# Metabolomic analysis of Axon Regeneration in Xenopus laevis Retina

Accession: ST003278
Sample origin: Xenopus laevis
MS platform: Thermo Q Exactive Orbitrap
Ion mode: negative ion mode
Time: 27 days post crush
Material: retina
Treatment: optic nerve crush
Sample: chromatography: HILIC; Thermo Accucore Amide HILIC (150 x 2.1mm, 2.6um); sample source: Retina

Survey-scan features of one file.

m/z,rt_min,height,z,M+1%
255.8220,1.67,4.1e4,-,-
221.8001,1.67,4.1e4,-,-
128.9585,1.67,3.5e4,-,-
224.9085,1.67,3.4e4,-,-
210.8668,1.67,3.3e4,-,-
213.8827,1.67,3.0e4,-,-
119.9458,1.67,3.0e4,-,-
159.8778,1.67,2.9e4,-,-
180.8989,1.67,2.8e4,-,-
141.8670,1.67,2.8e4,-,-
209.8333,1.67,2.5e4,-,-
146.9376,1.67,2.3e4,-,-
142.8956,1.67,2.2e4,-,-
189.9309,1.67,2.1e4,-,-
188.8940,1.67,1.9e4,-,-
316.9479,1.67,1.9e4,-,-
143.8641,1.67,1.9e4,-,-
170.8700,1.67,1.8e4,-,-
161.8749,1.67,1.5e4,-,-
253.7726,1.67,1.4e4,-,-
122.8929,1.67,1.4e4,-,-
255.7704,1.67,1.4e4,-,-
259.8162,1.67,1.4e4,-,-
231.9314,1.67,1.2e4,-,-
200.1187,1.67,1.2e4,-,-
196.9465,1.67,1.1e4,-,-
183.8476,1.67,1.1e4,-,-
199.8863,1.67,1.1e4,-,-
264.9345,1.67,1.1e4,-,-
277.1306,1.67,1.1e4,-,-
384.9356,1.67,1.0e4,-,-
179.9020,1.67,1.0e4,-,-
182.8960,1.67,9.8e3,-,-
161.8414,1.67,9.7e3,-,-
263.1151,1.67,9.7e3,-,-
215.8767,1.67,9.4e3,-,-
121.9429,1.67,9.3e3,-,-
216.8215,1.67,9.1e3,-,-
220.8341,1.67,9.0e3,-,-
182.8737,1.67,8.8e3,-,-
325.1844,1.67,8.6e3,-,-
257.7678,1.67,8.6e3,-,-
166.8323,1.67,8.3e3,-,-
196.8923,1.67,7.9e3,-,-
332.9222,1.67,7.6e3,-,-
300.0966,1.67,7.2e3,-,-
232.7637,1.67,7.1e3,-,-
258.9159,1.67,7.0e3,-,-
192.9283,1.67,6.9e3,-,-
292.8964,1.67,6.9e3,-,-
236.0806,1.67,6.5e3,-,-
188.9325,1.67,6.4e3,-,-
265.9508,1.67,6.4e3,-,-
238.9315,1.67,6.4e3,-,-
265.8773,1.67,6.2e3,-,-
156.8766,1.67,6.2e3,-,-
230.7660,1.67,5.9e3,-,-
203.8439,1.67,5.6e3,-,-
218.8810,1.67,5.5e3,-,-
145.9487,1.67,5.4e3,-,-
232.8584,1.67,5.3e3,-,-
234.7613,1.67,5.0e3,-,-
117.0182,1.67,4.7e3,-,-
234.8555,1.67,4.5e3,-,-
209.9486,1.67,4.4e3,-,-
395.1402,1.67,4.3e3,-,-
275.9061,1.67,4.1e3,-,-
161.8643,1.67,4.1e3,-,-
333.9384,1.67,4.1e3,-,-
211.9157,1.67,4.1e3,-,-
116.9274,1.67,3.8e3,-,-
336.8589,1.67,3.7e3,-,-
118.9296,1.67,3.7e3,-,-
246.8949,1.67,3.6e3,-,-
156.8725,1.67,3.6e3,-,-
408.1791,1.67,3.6e3,-,-
226.8012,1.67,3.5e3,-,-
155.8764,1.67,3.4e3,-,-
153.8990,1.67,3.4e3,-,-
198.8895,1.67,3.3e3,-,-
241.9111,1.67,3.2e3,-,-
211.8305,1.67,3.2e3,-,-
194.9237,1.67,3.1e3,-,-
378.1504,1.67,3.0e3,-,-
124.8899,1.67,2.9e3,-,-
267.8744,1.67,2.7e3,-,-
245.9472,1.67,2.4e3,-,-
256.8219,1.67,2.3e3,-,-
332.7948,1.67,2.3e3,-,-
594.3218,1.69,2.4e3,-,-
186.8970,1.72,1.7e4,-,-
520.9105,1.72,2.9e3,-,-
199.8104,1.72,2.4e3,-,-
129.9747,1.76,3.4e4,-,-
92.0057,1.76,2.8e4,-,-
186.8968,1.76,1.7e4,-,-
195.8161,1.76,3.7e3,-,-
199.7990,1.76,2.7e3,-,-
185.8650,1.77,2.2e4,-,-
144.9908,1.77,1.5e4,-,-
